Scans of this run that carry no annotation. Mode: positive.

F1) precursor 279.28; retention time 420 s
{"ms2": [[201.00, 40.6], [209.21, 6.5], [216.98, 6.0], [219.02, 100.0], [220.03, 6.1], [221.03, 13.4], [231.17, 9.4], [232.08, 5.7], [234.83, 11.7], [241.30, 12.6], [259.19, 61.5], [260.21, 9.1], [261.16, 7.3], [265.65, 7.2]]}

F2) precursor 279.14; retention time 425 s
{"ms2": [[200.97, 8.4], [203.15, 4.4], [217.06, 3.2], [219.01, 100.0], [220.02, 5.7], [221.09, 5.5], [243.17, 4.0], [254.07, 5.0], [258.16, 8.9], [259.09, 23.7], [260.06, 7.9], [261.16, 16.0], [277.35, 5.5]]}

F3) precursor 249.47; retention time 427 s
{"ms2": [[203.11, 3.7], [204.12, 9.2], [204.79, 9.4], [211.06, 6.5], [213.13, 54.5], [222.89, 3.6], [229.23, 15.9], [231.14, 100.0], [232.15, 18.5], [233.06, 7.5], [235.98, 3.4], [237.95, 32.1], [239.11, 4.4], [245.91, 7.2]]}

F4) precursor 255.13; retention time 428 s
{"ms2": [[208.16, 40.0], [212.96, 21.4], [215.06, 20.9], [217.06, 31.2], [220.66, 24.4], [225.04, 31.9], [225.98, 72.8], [226.86, 45.1], [228.93, 35.5], [234.98, 41.8], [235.95, 35.1], [237.03, 100.0], [241.00, 21.4], [253.03, 34.9]]}

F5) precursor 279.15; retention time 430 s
{"ms2": [[201.00, 19.8], [203.03, 15.3], [205.07, 9.5], [218.03, 13.7], [218.97, 100.0], [219.98, 19.2], [221.08, 18.5], [231.05, 8.7], [241.11, 14.4], [258.14, 8.9], [259.17, 69.2], [260.05, 12.4], [261.14, 33.2], [267.09, 10.0]]}

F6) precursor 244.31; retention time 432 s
{"ms2": [[201.00, 11.2], [214.04, 3.1], [225.09, 10.9], [226.12, 100.0], [226.92, 11.6], [231.26, 3.3], [232.80, 6.0]]}

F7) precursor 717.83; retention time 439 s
{"ms2": [[601.22, 5.5], [609.34, 4.0], [635.02, 9.8], [639.12, 10.8], [645.12, 10.5], [657.01, 91.5], [658.11, 100.0], [659.14, 63.1], [659.52, 11.5], [660.16, 45.1], [660.54, 6.6], [661.14, 23.2], [682.94, 4.4]]}

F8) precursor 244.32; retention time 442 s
{"ms2": [[201.09, 23.3], [207.27, 13.0], [209.13, 25.7], [212.15, 10.1], [215.50, 6.1], [216.03, 31.3], [224.17, 31.2], [225.23, 29.0], [226.00, 100.0], [226.96, 37.9], [228.07, 6.5], [228.83, 7.1], [233.06, 26.1], [242.02, 8.7]]}

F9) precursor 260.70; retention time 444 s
{"ms2": [[203.02, 20.4], [204.95, 17.0], [215.06, 41.9], [218.82, 31.1], [225.12, 16.0], [226.03, 39.2], [231.14, 12.4], [231.95, 18.2], [236.45, 8.4], [239.92, 40.2], [241.03, 48.4], [242.13, 16.0], [243.20, 100.0], [260.38, 11.4]]}

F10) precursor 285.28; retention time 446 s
{"ms2": [[201.08, 15.8], [203.16, 55.5], [209.04, 8.0], [219.04, 8.1], [221.31, 28.8], [229.24, 21.6], [240.12, 77.4], [253.05, 7.3], [258.20, 19.5], [262.85, 7.2], [265.16, 100.0], [266.05, 70.9], [267.11, 39.0], [268.15, 40.6]]}

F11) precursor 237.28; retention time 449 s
{"ms2": [[200.99, 27.8], [207.08, 4.9], [208.02, 6.7], [209.03, 100.0], [210.12, 4.3], [216.96, 19.8], [218.25, 6.4], [219.13, 88.5], [220.14, 7.3], [221.86, 4.6], [222.99, 4.6], [223.96, 9.7], [226.91, 9.7], [235.32, 14.4]]}

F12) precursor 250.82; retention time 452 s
{"ms2": [[203.10, 27.6], [204.04, 9.2], [205.09, 5.7], [207.13, 3.1], [213.10, 23.0], [215.07, 5.5], [221.15, 6.4], [223.09, 3.7], [224.06, 3.9], [231.18, 100.0], [232.07, 15.7], [233.07, 24.9]]}

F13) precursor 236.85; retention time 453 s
{"ms2": [[201.00, 15.7], [207.09, 48.2], [208.15, 5.2], [209.03, 100.0], [210.04, 15.0], [213.03, 3.1], [214.76, 8.5], [217.14, 44.1], [218.03, 33.5], [219.03, 58.6], [221.06, 25.0], [224.98, 6.8], [225.54, 4.9], [236.84, 6.1]]}

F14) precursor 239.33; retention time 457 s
{"ms2": [[201.02, 14.4], [209.00, 100.0], [210.12, 9.1], [211.04, 7.2], [212.12, 6.9], [217.75, 3.3], [219.05, 19.9], [220.17, 21.8], [221.14, 32.9], [222.08, 5.2], [224.88, 17.3], [226.87, 8.2], [227.97, 7.8]]}

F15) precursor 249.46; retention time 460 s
{"ms2": [[207.22, 6.9], [213.16, 13.7], [221.25, 13.8], [221.86, 8.0], [222.82, 5.7], [231.10, 100.0], [232.24, 7.9], [233.00, 5.7], [233.62, 7.5], [235.07, 5.4], [239.07, 9.0], [243.09, 5.3], [245.94, 7.2], [249.12, 6.3]]}

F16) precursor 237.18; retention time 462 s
{"ms2": [[200.20, 6.7], [201.24, 4.5], [207.12, 62.9], [207.96, 11.0], [209.00, 100.0], [210.03, 12.0], [217.12, 85.4], [217.96, 17.2], [219.10, 48.2], [219.96, 8.0], [221.96, 3.0], [223.96, 12.4], [225.06, 6.0], [234.88, 5.7]]}

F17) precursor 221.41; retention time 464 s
{"ms2": [[201.04, 13.3], [202.08, 12.2], [203.06, 100.0], [204.15, 49.6], [208.96, 3.2], [212.79, 4.9], [219.84, 4.4]]}

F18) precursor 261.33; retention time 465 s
{"ms2": [[205.09, 44.9], [207.12, 10.9], [212.96, 32.7], [219.17, 10.5], [224.08, 11.7], [227.98, 53.3], [229.05, 10.9], [229.95, 23.5], [231.01, 29.9], [241.17, 72.4], [242.07, 96.8], [243.22, 100.0], [244.11, 30.0], [244.98, 17.5]]}

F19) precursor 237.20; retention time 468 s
{"ms2": [[201.19, 4.5], [203.16, 3.7], [207.07, 16.3], [209.05, 100.0], [217.00, 12.4], [218.07, 29.5], [219.04, 22.5], [220.11, 5.0], [225.01, 8.9]]}

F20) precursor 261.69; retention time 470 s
{"ms2": [[200.96, 13.1], [202.98, 20.1], [219.05, 11.0], [233.06, 38.1], [240.14, 28.3], [241.18, 24.1], [243.08, 100.0], [246.96, 31.1], [249.02, 32.3], [250.04, 9.1], [251.02, 20.2], [258.32, 15.6], [259.90, 8.6], [262.08, 10.2]]}

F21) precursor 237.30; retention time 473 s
{"ms2": [[200.96, 3.7], [207.03, 6.3], [209.08, 100.0], [210.08, 13.3], [217.07, 6.5], [218.11, 20.0], [219.03, 30.0], [220.10, 17.4], [221.36, 7.5], [224.11, 28.9], [224.84, 6.5], [226.12, 4.3], [226.73, 4.1], [236.93, 14.4]]}

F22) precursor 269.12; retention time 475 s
{"ms2": [[203.04, 17.1], [209.03, 57.2], [215.12, 14.2], [222.12, 11.5], [231.21, 23.2], [233.12, 20.8], [236.05, 9.1], [237.10, 100.0], [248.15, 12.3], [249.19, 33.5], [250.06, 46.4], [251.12, 42.0], [265.95, 9.0], [266.88, 11.5]]}

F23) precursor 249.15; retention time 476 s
{"ms2": [[201.08, 6.5], [207.00, 16.5], [211.04, 12.2], [219.23, 5.3], [226.02, 7.1], [226.93, 8.6], [229.21, 60.2], [230.03, 19.2], [231.16, 100.0], [235.02, 9.1], [238.00, 48.2], [246.07, 9.6], [247.07, 6.7], [249.18, 11.0]]}

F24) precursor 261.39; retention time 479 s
{"ms2": [[203.17, 6.1], [228.06, 6.1], [231.19, 5.1], [240.09, 100.0], [241.09, 37.7], [242.13, 8.0], [243.06, 18.6], [243.95, 4.8], [248.09, 21.7], [249.91, 6.8], [258.01, 54.5], [258.76, 27.1], [259.33, 22.5], [261.59, 16.1]]}

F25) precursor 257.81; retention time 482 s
{"ms2": [[210.86, 4.6], [212.32, 3.2], [227.29, 6.7], [230.07, 3.4], [236.21, 4.6], [237.22, 13.4], [238.03, 5.6], [239.18, 10.2], [240.03, 100.0], [240.89, 16.1], [242.00, 4.3], [243.34, 5.7], [258.10, 44.6]]}

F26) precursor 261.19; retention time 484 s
{"ms2": [[203.99, 6.0], [217.10, 22.6], [223.20, 7.1], [228.07, 8.1], [240.03, 100.0], [241.10, 61.5], [243.22, 30.0], [244.12, 5.9], [248.06, 5.7], [250.06, 11.6], [256.10, 6.4], [258.07, 25.4], [258.81, 12.8], [259.54, 22.0]]}

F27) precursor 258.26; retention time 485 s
{"ms2": [[205.12, 8.2], [210.18, 3.2], [211.12, 3.4], [215.11, 3.2], [228.02, 14.8], [235.02, 4.3], [237.99, 12.9], [239.13, 10.8], [240.06, 100.0], [240.98, 10.3], [241.79, 6.5], [243.07, 6.1], [247.94, 6.3], [257.98, 64.3]]}

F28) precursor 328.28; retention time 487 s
{"ms2": [[210.15, 19.2], [216.94, 33.9], [229.12, 23.4], [253.21, 33.1], [268.10, 55.4], [273.17, 20.7], [281.05, 12.5], [289.05, 12.8], [303.05, 14.6], [309.28, 23.3], [310.12, 100.0], [311.16, 49.7], [312.04, 31.9], [313.08, 17.4]]}

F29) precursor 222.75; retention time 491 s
{"ms2": [[203.12, 100.0], [204.00, 10.8], [205.09, 56.8], [205.97, 9.1], [210.96, 5.2]]}

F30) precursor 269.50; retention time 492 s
{"ms2": [[209.08, 19.1], [215.07, 5.2], [223.05, 6.6], [231.16, 15.3], [233.28, 22.4], [237.07, 79.6], [248.02, 10.2], [249.16, 100.0], [250.02, 12.6], [251.12, 53.4], [252.05, 9.9], [256.99, 7.9], [266.96, 11.2], [269.19, 7.2]]}

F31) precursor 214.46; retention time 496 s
{"ms2": [[200.04, 73.3], [201.90, 100.0], [208.20, 13.2], [210.92, 67.8], [212.92, 53.4]]}

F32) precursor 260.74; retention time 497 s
{"ms2": [[203.20, 46.9], [204.02, 17.3], [205.02, 22.3], [223.06, 22.0], [240.00, 100.0], [241.14, 76.6], [242.05, 43.8], [243.90, 18.0], [244.82, 12.0], [248.23, 25.9], [249.08, 47.7], [250.11, 18.8], [257.95, 43.1], [260.65, 17.0]]}

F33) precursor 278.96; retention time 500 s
{"ms2": [[201.00, 15.0], [202.98, 12.3], [206.15, 4.6], [210.86, 7.0], [217.07, 8.7], [218.99, 64.7], [220.02, 8.0], [221.25, 4.6], [235.09, 100.0], [236.08, 17.2], [259.13, 41.2], [261.19, 16.2], [274.93, 4.5], [279.14, 9.6]]}

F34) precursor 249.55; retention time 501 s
{"ms2": [[203.13, 35.4], [204.15, 3.5], [205.11, 4.0], [213.06, 20.8], [214.04, 8.3], [219.42, 7.8], [221.13, 24.4], [228.02, 4.5], [229.04, 10.2], [230.11, 11.7], [231.14, 100.0], [232.14, 14.3]]}

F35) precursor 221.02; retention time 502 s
{"ms2": [[201.00, 18.8], [203.09, 100.0], [204.10, 11.8], [208.85, 3.1], [218.83, 5.6]]}

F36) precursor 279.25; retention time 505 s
{"ms2": [[201.11, 19.6], [203.07, 5.7], [207.09, 4.0], [211.00, 7.9], [219.00, 100.0], [220.12, 12.5], [221.10, 5.7], [231.07, 4.4], [234.12, 8.0], [235.07, 14.0], [259.25, 34.1], [260.09, 11.8], [261.24, 16.2], [262.09, 11.9]]}

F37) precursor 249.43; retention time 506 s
{"ms2": [[203.10, 27.0], [204.06, 8.6], [205.07, 5.0], [206.04, 7.9], [211.03, 5.7], [213.10, 21.2], [221.16, 9.1], [226.86, 3.9], [229.01, 7.7], [230.18, 11.2], [231.13, 100.0], [232.05, 12.8]]}

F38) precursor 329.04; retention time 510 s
{"ms2": [[200.23, 8.1], [280.29, 5.9], [308.09, 21.4], [309.16, 6.6], [310.16, 10.1], [311.26, 33.1], [312.08, 100.0]]}

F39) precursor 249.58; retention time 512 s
{"ms2": [[202.95, 6.7], [204.32, 8.3], [205.13, 12.2], [213.05, 10.3], [215.10, 12.1], [222.22, 11.0], [229.08, 29.5], [230.09, 15.9], [231.15, 100.0], [232.13, 6.3], [237.06, 4.4], [237.92, 4.2], [240.10, 6.7], [249.96, 6.2]]}

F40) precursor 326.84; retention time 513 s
{"ms2": [[237.02, 19.9], [238.03, 14.1], [269.17, 12.9], [275.14, 11.3], [275.92, 6.1], [279.25, 21.0], [280.17, 100.0], [293.14, 18.6], [307.17, 29.0], [308.18, 90.4], [309.16, 11.2], [310.16, 20.6], [311.15, 6.5], [313.95, 11.7]]}

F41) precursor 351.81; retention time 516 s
{"ms2": [[205.12, 99.6], [207.11, 51.7], [273.67, 17.7], [285.54, 19.4], [288.06, 20.3], [308.12, 9.2], [329.81, 100.0], [330.29, 42.0], [330.82, 26.7], [333.19, 46.8], [334.28, 26.1], [335.13, 45.8], [335.44, 10.2], [336.24, 22.8]]}

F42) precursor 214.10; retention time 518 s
{"ms2": [[201.14, 71.3], [212.52, 100.0], [213.76, 20.7]]}

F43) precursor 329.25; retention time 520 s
{"ms2": [[244.32, 3.7], [257.23, 4.4], [268.17, 7.4], [291.01, 3.4], [310.07, 4.6], [311.22, 46.1], [312.11, 100.0], [313.08, 13.0]]}

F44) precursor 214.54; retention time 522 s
{"ms2": [[201.10, 6.5], [202.88, 100.0], [204.04, 13.9]]}

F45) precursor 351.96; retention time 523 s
{"ms2": [[205.05, 79.2], [222.25, 18.7], [243.88, 19.5], [285.22, 16.4], [305.23, 45.0], [314.83, 32.5], [329.26, 100.0], [329.84, 74.6], [330.78, 55.5], [331.46, 20.0], [333.37, 26.2], [334.05, 19.9], [341.15, 25.9], [350.32, 16.2]]}

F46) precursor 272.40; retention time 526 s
{"ms2": [[200.85, 41.0], [211.15, 50.9], [217.06, 55.9], [238.01, 48.7], [240.12, 56.2], [242.57, 19.0], [247.92, 23.0], [252.13, 52.7], [253.24, 86.7], [254.00, 74.7], [255.20, 100.0], [256.98, 75.0], [261.53, 33.5], [269.87, 31.9]]}

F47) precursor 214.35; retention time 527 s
{"ms2": [[200.76, 17.5], [201.26, 46.3], [203.06, 100.0], [206.02, 29.7]]}

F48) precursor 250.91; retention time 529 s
{"ms2": [[205.14, 29.9], [207.06, 23.2], [213.15, 54.1], [216.93, 11.3], [222.88, 10.2], [224.23, 10.7], [229.66, 25.2], [231.03, 100.0], [233.10, 97.0], [235.12, 9.9], [238.83, 22.9], [240.03, 51.6], [247.85, 22.8], [249.00, 13.9]]}

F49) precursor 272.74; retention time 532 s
{"ms2": [[203.07, 49.5], [210.99, 69.0], [212.33, 18.9], [217.22, 31.1], [227.14, 24.6], [229.25, 18.6], [246.27, 63.9], [249.00, 73.7], [252.06, 49.2], [253.11, 95.4], [254.14, 52.3], [255.12, 100.0], [256.07, 18.8], [272.95, 39.4]]}

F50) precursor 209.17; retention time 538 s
{"ms2": [[207.92, 100.0]]}

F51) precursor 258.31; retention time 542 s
{"ms2": [[201.07, 6.9], [203.13, 6.1], [212.12, 100.0], [213.02, 3.2], [213.95, 6.3], [215.08, 7.8], [228.04, 13.1], [238.06, 8.0], [239.14, 8.1], [240.19, 65.8], [241.09, 11.1], [242.98, 4.2], [250.96, 3.6], [258.17, 3.6]]}

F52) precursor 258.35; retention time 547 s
{"ms2": [[205.08, 4.7], [212.12, 100.0], [221.07, 4.5], [229.03, 3.3], [239.17, 14.6], [240.09, 78.2], [241.19, 5.7], [258.05, 4.5]]}

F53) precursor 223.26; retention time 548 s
{"ms2": [[203.06, 82.7], [203.84, 8.6], [205.07, 100.0], [205.99, 13.1]]}

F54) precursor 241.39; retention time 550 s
{"ms2": [[202.85, 25.1], [211.20, 32.3], [212.13, 100.0], [213.12, 78.8], [214.19, 8.2], [221.04, 45.2], [222.06, 5.6], [223.05, 28.0], [225.05, 20.7], [227.97, 13.7], [230.11, 14.2], [230.98, 16.6], [237.12, 10.9], [239.05, 18.1]]}

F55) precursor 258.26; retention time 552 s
{"ms2": [[203.20, 4.3], [210.20, 7.5], [212.11, 82.6], [213.14, 5.0], [239.10, 15.0], [240.12, 100.0], [241.23, 6.5], [257.99, 5.1]]}

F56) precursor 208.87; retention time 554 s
{"ms2": [[206.71, 100.0]]}

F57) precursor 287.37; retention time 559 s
{"ms2": [[200.32, 35.0], [203.29, 45.9], [208.03, 26.3], [217.57, 13.8], [220.98, 39.0], [227.10, 42.2], [230.94, 28.2], [231.88, 14.9], [240.18, 14.6], [243.07, 23.5], [259.15, 52.5], [266.95, 36.6], [269.16, 100.0], [287.43, 14.9]]}

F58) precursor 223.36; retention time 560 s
{"ms2": [[203.04, 100.0], [204.05, 12.3], [205.05, 47.1], [206.07, 7.7], [206.96, 5.5], [208.97, 4.9], [218.92, 6.5]]}

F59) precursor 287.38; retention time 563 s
{"ms2": [[201.22, 20.8], [203.13, 100.0], [221.14, 25.0], [222.04, 27.5], [223.22, 19.6], [226.14, 31.6], [227.27, 16.3], [229.20, 25.8], [233.15, 18.2], [266.11, 25.7], [267.06, 20.7], [268.15, 29.7], [269.14, 64.8], [271.00, 20.2]]}

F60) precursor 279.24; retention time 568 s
{"ms2": [[200.98, 29.1], [219.01, 100.0], [219.96, 11.6], [221.13, 11.3], [221.96, 14.1], [231.30, 8.7], [233.16, 9.9], [234.98, 13.3], [241.09, 14.9], [242.18, 12.9], [243.16, 13.5], [243.64, 8.9], [259.11, 45.9], [261.20, 46.5]]}

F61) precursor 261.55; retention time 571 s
{"ms2": [[201.03, 58.3], [203.06, 23.5], [203.96, 31.0], [216.02, 28.4], [229.05, 35.4], [231.06, 31.0], [239.93, 27.2], [241.23, 98.4], [242.11, 100.0], [243.02, 78.4], [243.92, 49.5], [246.04, 24.3], [247.77, 95.8], [257.82, 26.5]]}

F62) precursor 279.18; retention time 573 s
{"ms2": [[201.06, 20.3], [202.17, 14.7], [203.01, 8.9], [207.22, 9.6], [219.03, 100.0], [220.02, 12.9], [221.07, 11.2], [235.06, 8.8], [243.14, 19.7], [253.22, 7.6], [259.08, 31.7], [260.05, 7.3], [261.20, 68.5], [266.02, 8.6]]}

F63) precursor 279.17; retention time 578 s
{"ms2": [[201.07, 52.3], [207.12, 9.3], [209.17, 7.1], [217.02, 9.6], [217.87, 13.6], [219.01, 78.6], [219.95, 19.3], [221.10, 36.6], [223.07, 14.1], [233.26, 19.0], [243.12, 22.8], [259.10, 53.8], [260.07, 7.5], [261.15, 100.0]]}

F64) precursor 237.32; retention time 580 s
{"ms2": [[201.03, 14.1], [206.88, 6.5], [207.71, 10.3], [209.07, 100.0], [209.96, 13.1], [217.07, 34.9], [218.08, 6.2], [219.09, 45.6], [223.44, 5.8], [223.98, 13.4], [224.97, 14.4], [231.50, 6.9]]}

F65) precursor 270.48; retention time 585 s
{"ms2": [[200.15, 4.8], [205.14, 11.2], [209.06, 10.4], [224.12, 5.5], [233.09, 9.0], [237.02, 35.6], [238.16, 11.3], [249.07, 42.5], [250.05, 9.2], [251.19, 100.0], [252.17, 22.0], [252.86, 16.4], [254.08, 5.0], [268.40, 7.1]]}

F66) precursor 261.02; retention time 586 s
{"ms2": [[200.93, 22.5], [205.06, 53.4], [215.16, 57.1], [216.06, 18.7], [217.22, 19.9], [225.05, 28.5], [229.16, 28.1], [237.96, 16.1], [241.06, 78.1], [242.02, 100.0], [243.05, 82.9], [244.87, 15.9], [253.89, 28.2], [261.25, 19.6]]}

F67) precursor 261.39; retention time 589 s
{"ms2": [[200.97, 12.6], [203.12, 8.3], [213.04, 6.9], [215.19, 14.8], [216.86, 8.1], [217.56, 8.4], [225.19, 8.5], [230.96, 29.2], [233.97, 18.9], [239.04, 8.5], [241.04, 27.6], [242.02, 21.2], [243.08, 100.0], [244.09, 9.5]]}

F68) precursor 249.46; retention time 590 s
{"ms2": [[203.06, 16.8], [203.96, 4.1], [205.01, 5.8], [205.92, 5.5], [207.12, 6.0], [213.05, 35.9], [229.12, 25.5], [230.03, 11.0], [231.07, 100.0], [232.02, 12.3], [233.05, 5.8]]}

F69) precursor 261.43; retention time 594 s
{"ms2": [[201.13, 25.5], [203.14, 21.5], [205.13, 54.4], [216.94, 66.6], [221.02, 17.8], [227.92, 30.9], [229.14, 29.9], [233.02, 22.6], [238.95, 22.6], [239.96, 61.9], [241.74, 34.2], [243.13, 100.0], [243.84, 37.6], [261.05, 44.6]]}

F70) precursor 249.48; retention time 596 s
{"ms2": [[201.13, 10.7], [203.09, 12.3], [205.03, 12.6], [207.32, 5.0], [213.11, 23.7], [214.06, 4.8], [229.17, 17.4], [230.03, 6.4], [231.09, 100.0], [231.99, 19.9], [233.00, 6.3], [234.75, 4.8], [241.12, 12.5], [247.82, 8.9]]}

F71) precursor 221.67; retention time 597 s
{"ms2": [[202.01, 8.0], [203.06, 100.0], [204.06, 13.0], [204.98, 14.5]]}

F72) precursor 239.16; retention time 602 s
{"ms2": [[201.15, 44.0], [202.07, 5.8], [203.07, 12.1], [209.04, 100.0], [209.96, 21.9], [211.01, 6.5], [219.06, 56.0], [220.09, 18.5], [221.04, 61.5], [221.97, 31.2], [223.21, 14.4], [225.17, 17.7], [225.40, 5.1], [226.97, 7.1]]}

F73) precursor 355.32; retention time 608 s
{"ms2": [[209.11, 15.6], [226.18, 3.8], [309.13, 3.3], [310.16, 5.6], [330.28, 5.4], [337.22, 31.1], [338.18, 100.0], [339.09, 10.1]]}

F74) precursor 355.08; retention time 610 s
{"ms2": [[209.04, 10.2], [226.14, 3.5], [263.75, 3.2], [285.22, 3.4], [291.25, 3.5], [310.30, 5.0], [330.45, 4.4], [332.79, 6.4], [337.30, 22.2], [338.21, 100.0], [339.15, 7.1]]}

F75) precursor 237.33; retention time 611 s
{"ms2": [[201.01, 10.0], [206.97, 11.4], [209.05, 100.0], [210.05, 11.9], [212.95, 4.9], [216.99, 22.5], [218.01, 10.1], [219.15, 37.6], [221.16, 12.3], [221.94, 8.7], [222.89, 3.1], [227.12, 12.0], [235.55, 7.3], [237.71, 4.3]]}

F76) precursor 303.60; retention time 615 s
{"ms2": [[203.13, 66.6], [204.11, 33.0], [217.12, 15.3], [229.10, 15.5], [240.22, 34.0], [247.21, 17.4], [257.13, 51.8], [261.20, 21.9], [267.25, 27.5], [268.15, 23.7], [275.19, 55.9], [276.26, 20.9], [283.19, 39.7], [285.14, 100.0]]}

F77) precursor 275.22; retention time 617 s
{"ms2": [[205.15, 25.4], [210.96, 15.4], [215.19, 16.9], [217.14, 40.9], [218.87, 33.4], [230.25, 33.8], [245.09, 15.8], [246.02, 18.3], [255.12, 37.0], [256.07, 15.0], [257.29, 90.7], [264.02, 100.0], [272.03, 16.0], [273.04, 40.9]]}

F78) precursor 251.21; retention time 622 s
{"ms2": [[203.11, 14.1], [204.22, 6.4], [207.97, 8.1], [208.87, 11.4], [213.09, 12.7], [215.18, 9.8], [221.09, 13.1], [231.09, 91.1], [232.11, 26.3], [233.08, 100.0], [233.49, 9.9], [248.03, 10.9], [250.97, 31.9], [251.47, 7.2]]}

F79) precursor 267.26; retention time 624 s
{"ms2": [[207.01, 33.3], [208.16, 29.0], [219.03, 35.2], [221.13, 38.2], [229.14, 29.8], [231.06, 45.0], [235.97, 15.3], [242.96, 41.8], [243.97, 17.2], [244.65, 14.5], [247.09, 81.2], [248.12, 33.6], [249.14, 100.0], [253.94, 21.0]]}

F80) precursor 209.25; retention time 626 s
{"ms2": [[207.40, 15.2], [208.95, 100.0]]}

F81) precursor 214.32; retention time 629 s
{"ms2": [[200.86, 9.1], [201.96, 29.0], [203.13, 26.0], [203.92, 20.4], [210.87, 100.0], [214.03, 8.9]]}

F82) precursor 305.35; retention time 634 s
{"ms2": [[203.19, 24.7], [212.20, 55.6], [212.98, 24.0], [217.03, 28.2], [227.16, 29.7], [231.15, 22.2], [258.27, 22.3], [259.30, 68.3], [261.18, 28.2], [269.19, 100.0], [277.36, 37.2], [278.32, 32.3], [287.22, 39.0], [303.07, 55.5]]}

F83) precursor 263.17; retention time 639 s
{"ms2": [[202.02, 11.1], [215.05, 23.5], [216.06, 11.0], [217.08, 7.8], [218.96, 12.8], [223.13, 15.5], [229.70, 27.0], [233.03, 10.8], [240.32, 8.7], [242.09, 23.5], [243.11, 100.0], [243.93, 63.4], [245.05, 21.7], [246.05, 14.2]]}

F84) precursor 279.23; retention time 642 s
{"ms2": [[201.01, 11.7], [207.06, 9.5], [219.06, 89.6], [220.05, 9.9], [221.15, 8.5], [225.94, 9.3], [231.04, 10.4], [236.00, 7.9], [241.15, 10.0], [243.12, 57.4], [244.46, 8.0], [259.20, 65.5], [261.18, 100.0], [262.21, 19.3]]}

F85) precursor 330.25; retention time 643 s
{"ms2": [[203.14, 3.4], [208.12, 5.8], [216.22, 6.0], [270.94, 3.7], [277.03, 15.4], [295.15, 9.0], [295.96, 6.5], [311.15, 13.4], [312.12, 100.0], [313.20, 16.4], [315.13, 5.7], [328.42, 5.7]]}

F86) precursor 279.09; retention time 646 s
{"ms2": [[201.07, 40.7], [206.87, 17.2], [219.00, 57.6], [220.13, 5.5], [221.12, 8.8], [233.28, 22.0], [241.30, 7.1], [243.19, 22.0], [251.07, 3.6], [259.11, 11.1], [260.09, 6.8], [261.17, 100.0], [261.88, 7.0], [277.05, 4.7]]}

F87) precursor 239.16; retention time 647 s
{"ms2": [[201.03, 18.2], [202.24, 10.7], [202.91, 11.2], [209.10, 100.0], [210.12, 10.2], [219.13, 72.7], [220.08, 19.6], [221.06, 39.1], [221.96, 5.6], [224.91, 10.6], [225.82, 21.8], [227.03, 14.8], [229.11, 4.1], [239.42, 4.5]]}

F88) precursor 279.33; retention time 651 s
{"ms2": [[201.06, 11.0], [203.05, 4.7], [205.10, 4.0], [209.02, 5.4], [217.23, 7.2], [219.03, 67.5], [221.04, 12.8], [233.18, 11.0], [241.17, 7.6], [243.17, 34.2], [259.17, 14.6], [260.09, 4.7], [261.17, 100.0], [262.17, 13.0]]}

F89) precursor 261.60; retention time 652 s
{"ms2": [[213.07, 9.3], [215.23, 11.3], [216.06, 7.0], [216.82, 5.5], [223.00, 10.1], [224.96, 8.7], [228.06, 6.0], [230.77, 15.6], [234.12, 20.1], [241.06, 69.7], [243.18, 100.0], [244.16, 21.1], [245.13, 39.5], [247.89, 11.9]]}

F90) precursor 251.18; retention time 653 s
{"ms2": [[203.07, 9.1], [204.04, 3.4], [205.08, 4.1], [208.84, 6.8], [213.02, 45.5], [214.13, 10.7], [215.13, 65.6], [222.91, 6.2], [226.54, 5.3], [231.11, 100.0], [232.16, 27.2], [233.16, 66.7], [234.04, 7.8]]}

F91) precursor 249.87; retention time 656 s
{"ms2": [[201.24, 4.9], [203.14, 37.8], [205.02, 3.1], [213.17, 50.5], [214.15, 4.0], [215.05, 3.4], [229.05, 8.6], [231.13, 100.0], [232.12, 25.5], [233.13, 7.2], [247.65, 3.5]]}

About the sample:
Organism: Glutamicibacter arilaitensis
Acquired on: impact
This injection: medium: 10% liquid cheese curd medium; treatment: desferrioxamine B; strain: JB182; setting: large scale culture
Study: fractionated extractions JB182 qTOF Fractions D E F
